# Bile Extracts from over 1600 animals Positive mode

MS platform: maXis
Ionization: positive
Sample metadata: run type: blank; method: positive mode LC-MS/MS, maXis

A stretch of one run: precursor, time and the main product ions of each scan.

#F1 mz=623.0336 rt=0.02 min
m/z int
393.9695 228
413.9776 148
415.9695 156
455.9859 168
475.9896 225
477.9890 430
540.0058 999
541.0042 122
558.0168 341
623.0323 963

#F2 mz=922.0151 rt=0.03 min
m/z int
299.0227 29
301.1337 33
478.8241 31
551.3068 34
566.9224 27
922.0124 999

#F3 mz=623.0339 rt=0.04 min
m/z int
331.9527 134
393.9695 192
413.9775 163
415.9722 137
455.9863 185
475.9916 181
477.9867 311
540.0065 999
558.0148 305
623.0308 943

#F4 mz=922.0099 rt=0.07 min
m/z int
418.9119 34
628.9427 32
677.9857 41
789.9977 33
922.0192 999

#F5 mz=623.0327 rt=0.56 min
m/z int
331.9550 125
393.9706 215
413.9767 156
415.9723 129
455.9881 226
475.9951 221
477.9872 415
540.0056 999
558.0198 319
623.0317 850

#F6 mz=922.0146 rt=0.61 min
m/z int
413.2713 29
789.9619 45
922.0173 999

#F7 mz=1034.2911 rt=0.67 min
m/z int
189.0126 24
301.1370 108
413.1682 55
413.2650 999
414.2124 54
414.2693 345
415.2751 76
454.2956 22
643.9888 29
644.0370 24

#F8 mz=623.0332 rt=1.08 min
m/z int
393.9702 235
413.9742 176
415.9724 136
455.9883 203
475.9942 190
477.9893 425
540.0076 962
541.0068 112
558.0173 349
623.0327 999

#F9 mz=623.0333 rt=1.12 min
m/z int
393.9690 204
413.9780 158
415.9691 146
455.9894 199
475.9953 208
477.9877 376
540.0059 999
541.0082 113
558.0187 347
623.0323 968

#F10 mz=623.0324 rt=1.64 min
m/z int
393.9684 208
413.9771 138
415.9713 112
455.9879 166
475.9900 221
477.9885 387
540.0057 967
541.0129 133
558.0169 359
623.0311 999

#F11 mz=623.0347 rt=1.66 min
m/z int
331.9525 111
393.9700 204
415.9730 169
455.9899 196
475.9938 215
477.9886 360
540.0063 928
541.0077 109
558.0182 298
623.0320 999

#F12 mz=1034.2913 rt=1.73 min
m/z int
301.1460 130
302.1568 48
413.1625 88
413.2609 999
414.2018 27
414.2667 221
415.2458 21
415.2799 35
643.9708 23
644.0182 39

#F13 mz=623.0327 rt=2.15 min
m/z int
393.9688 216
413.9760 168
415.9696 142
455.9875 203
475.9966 253
477.9869 402
540.0051 977
541.0073 120
558.0214 303
623.0327 999

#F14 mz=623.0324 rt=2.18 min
m/z int
331.9511 128
393.9704 236
413.9764 154
455.9908 183
475.9949 228
477.9868 392
540.0043 999
541.0115 150
558.0175 336
623.0338 999

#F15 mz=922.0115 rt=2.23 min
m/z int
301.1350 63
302.1284 28
413.2563 30
503.8836 34
789.9868 33
922.0162 999

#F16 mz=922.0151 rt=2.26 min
m/z int
242.9256 31
413.2567 53
626.6722 31
677.9393 33
789.9250 32
789.9997 61
922.0056 999

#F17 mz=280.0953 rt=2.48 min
m/z int
108.0422 480
122.0692 45
124.0849 645
125.0717 57
149.0187 66
156.0108 447
186.0317 233
204.0432 999
205.0424 123
213.1126 274

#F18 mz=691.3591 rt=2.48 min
m/z int
301.0088 61
301.0703 999
301.1389 91
302.0084 70
302.0716 300
413.1636 70
413.2613 579
414.2640 64
415.2741 76
622.0120 83

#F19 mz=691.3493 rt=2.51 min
m/z int
189.0073 22
226.0275 41
300.9805 30
301.0727 999
301.1401 66
302.0750 82
303.0712 57
413.1732 36
413.2678 308
414.2639 105

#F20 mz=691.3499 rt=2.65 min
m/z int
189.0230 22
226.0218 31
301.0716 999
301.1398 97
302.0792 108
303.0722 42
319.0822 20
413.2635 425
414.2669 107

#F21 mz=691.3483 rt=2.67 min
m/z int
146.0644 28
226.0267 49
300.9999 60
301.0728 999
301.1441 91
302.0772 109
303.0705 53
413.2055 55
413.2680 441
414.2585 91

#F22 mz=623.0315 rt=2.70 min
m/z int
351.9595 128
393.9692 208
415.9721 128
455.9886 193
475.9926 243
477.9894 443
540.0035 999
541.0089 148
558.0170 320
623.0320 940

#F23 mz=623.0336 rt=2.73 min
m/z int
393.9666 213
413.9760 130
415.9705 126
455.9871 193
475.9925 222
477.9909 391
540.0054 984
541.0099 122
558.0178 307
623.0306 999

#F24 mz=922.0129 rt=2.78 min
m/z int
301.0741 100
349.0565 31
413.2827 36
737.5308 30
790.0085 43
922.0173 999

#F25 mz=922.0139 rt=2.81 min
m/z int
301.0342 31
301.0679 108
301.1403 37
302.0648 60
413.2528 35
722.9766 29
922.0068 999

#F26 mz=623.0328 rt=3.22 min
m/z int
393.9648 193
413.9756 179
415.9700 154
455.9878 214
475.9961 199
477.9910 461
540.0048 999
541.0088 136
558.0190 345
623.0344 962

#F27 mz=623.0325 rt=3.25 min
m/z int
331.9550 123
393.9698 288
413.9787 129
415.9674 164
455.9850 185
475.9952 279
477.9894 397
540.0063 999
558.0176 295
623.0337 970

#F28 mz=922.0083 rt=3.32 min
m/z int
241.0679 38
279.2709 46
413.2482 43
506.2730 40
789.9941 85
922.0136 999

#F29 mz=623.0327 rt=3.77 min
m/z int
393.9694 195
413.9760 133
415.9698 144
455.9861 229
475.9919 191
477.9904 365
540.0067 999
541.0120 107
558.0179 320
623.0319 850

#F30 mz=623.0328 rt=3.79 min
m/z int
351.9606 126
393.9688 226
413.9749 171
415.9718 145
455.9870 193
475.9930 228
477.9907 374
540.0056 999
558.0162 283
623.0321 865

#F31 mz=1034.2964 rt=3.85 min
m/z int
171.0053 20
301.1389 160
302.1482 24
413.1710 59
413.2628 999
414.1874 31
414.2681 246
415.2817 35
644.0150 23

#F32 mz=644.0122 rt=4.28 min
m/z int
236.1159 46
413.2577 54
536.1300 71
554.1760 280
554.2465 999
555.2511 317
556.2469 145
560.2632 54
572.2360 142
644.0128 216

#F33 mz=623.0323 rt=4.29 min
m/z int
331.9547 114
393.9699 196
415.9696 126
455.9874 215
475.9919 217
477.9861 352
540.0046 988
541.0106 126
558.0182 329
623.0303 999

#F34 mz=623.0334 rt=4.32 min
m/z int
393.9680 180
413.9749 145
415.9713 162
455.9853 217
475.9924 211
477.9922 365
540.0067 999
541.0035 119
558.0153 312
623.0315 856

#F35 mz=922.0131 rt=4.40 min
m/z int
161.0096 45
245.0422 41
276.9372 45
301.1198 55
341.1999 42
413.2664 123
575.8101 41
845.0110 43
922.0177 999

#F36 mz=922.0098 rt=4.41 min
m/z int
188.0237 42
301.1487 55
413.2227 45
413.2686 165
560.2291 48
565.9803 41
615.9336 46
677.9827 43
817.0440 41
922.0190 999

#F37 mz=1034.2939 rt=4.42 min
m/z int
171.0068 27
301.1386 129
413.2652 999
414.2693 290
415.2277 25
415.2769 34
450.8200 31
644.0095 40
724.2357 22
805.4314 22

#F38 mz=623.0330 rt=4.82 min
m/z int
393.9715 285
413.9796 154
415.9718 158
455.9871 202
475.9944 252
477.9881 373
540.0064 999
541.0080 131
558.0154 326
623.0330 791

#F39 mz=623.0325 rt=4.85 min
m/z int
331.9552 188
393.9720 256
413.9770 177
415.9712 171
455.9860 219
475.9937 230
477.9893 425
540.0071 975
558.0186 381
623.0339 999

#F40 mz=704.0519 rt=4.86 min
m/z int
135.0062 89
184.0298 79
184.0749 999
185.0355 63
255.0283 55
413.2708 77
415.2917 63
602.0489 57
644.0115 466
645.0219 140

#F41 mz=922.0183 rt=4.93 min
m/z int
135.0043 76
140.0490 62
225.0259 53
278.9509 51
301.0968 65
301.1330 78
413.2535 84
485.2982 53
789.9888 105
922.0185 999

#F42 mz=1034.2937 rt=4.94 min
m/z int
301.1398 150
400.0902 26
413.1348 37
413.2663 999
414.1602 32
414.2659 405
415.2744 130
644.0106 72

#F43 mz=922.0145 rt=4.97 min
m/z int
177.0471 54
358.8917 60
393.2652 53
413.2682 69
547.1811 55
677.9709 86
922.0190 999

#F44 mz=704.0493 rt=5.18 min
m/z int
134.9997 28
184.0285 28
184.0725 999
185.0796 103
301.1282 29
602.0347 33
643.9050 40
643.9847 134
644.0181 142
645.0276 41

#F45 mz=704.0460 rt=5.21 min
m/z int
184.0292 63
184.0733 999
185.0802 85
310.2716 28
413.2673 25
414.2628 45
643.8813 31
644.0162 708
644.9955 121
646.0154 31

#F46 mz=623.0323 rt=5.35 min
m/z int
331.9563 144
393.9711 257
413.9702 156
415.9692 185
455.9832 134
475.9937 234
477.9885 343
540.0057 999
558.0190 361
623.0341 999

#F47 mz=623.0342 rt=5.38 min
m/z int
331.9593 114
393.9685 168
413.9815 166
455.9864 194
475.9937 236
477.9837 386
540.0053 995
541.0074 122
558.0159 336
623.0339 999

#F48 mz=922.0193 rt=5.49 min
m/z int
184.0691 52
260.9424 81
296.0095 52
302.3030 55
341.3068 52
413.2629 79
414.2659 67
436.2461 52
437.2122 70
922.0289 999

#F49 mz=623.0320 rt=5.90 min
m/z int
331.9510 144
393.9681 258
415.9725 198
455.9833 253
475.9932 258
477.9890 402
540.0071 999
541.0071 138
558.0192 416
623.0312 865

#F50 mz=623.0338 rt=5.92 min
m/z int
331.9532 113
393.9706 248
413.9740 140
415.9733 124
455.9884 235
475.9945 262
477.9900 448
540.0054 999
558.0134 393
623.0307 851

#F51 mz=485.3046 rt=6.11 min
m/z int
184.0709 110
185.0422 82
234.9390 43
313.2660 85
324.8986 44
485.3078 999

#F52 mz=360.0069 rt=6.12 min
m/z int
106.0810 116
109.1062 57
147.0851 51
296.3610 54
314.3384 85
339.2253 69
340.3506 145
341.3697 63
358.3671 999

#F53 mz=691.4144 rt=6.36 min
m/z int
171.0076 61
184.0716 481
301.1382 753
302.0670 53
302.1196 102
413.1591 64
413.2589 999
414.1887 63
414.2673 278
622.0294 71

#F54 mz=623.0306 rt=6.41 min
m/z int
331.9521 148
393.9719 230
413.9708 189
415.9750 140
455.9856 174
475.9874 207
477.9871 456
540.0089 988
558.0109 291
623.0327 999

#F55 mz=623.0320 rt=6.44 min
m/z int
331.9563 134
393.9662 242
413.9753 207
415.9703 184
455.9851 257
475.9947 250
477.9869 445
540.0079 999
558.0160 351
623.0320 950

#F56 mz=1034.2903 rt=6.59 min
m/z int
184.0721 157
270.9731 52
301.1245 57
413.1786 67
413.2620 999
414.2059 55
414.2677 230
454.2878 68
540.8615 38
643.9972 39

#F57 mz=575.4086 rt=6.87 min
m/z int
383.9443 54
520.4702 51
575.4138 999

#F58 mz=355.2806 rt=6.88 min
m/z int
95.0933 59
124.9980 113
133.0613 121
181.8191 140
184.0733 999
185.0768 111
264.2671 205
265.2651 209
353.2704 59
355.2762 923

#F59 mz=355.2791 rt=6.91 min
m/z int
124.9805 70
125.0018 186
133.0720 79
184.0725 999
185.0773 106
264.2678 314
265.2658 85
266.2775 104
303.1904 151
355.2840 399

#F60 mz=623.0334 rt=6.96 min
m/z int
393.9696 266
413.9749 209
415.9697 144
455.9888 278
475.9914 232
477.9870 376
540.0076 999
540.9932 111
558.0166 437
623.0286 839
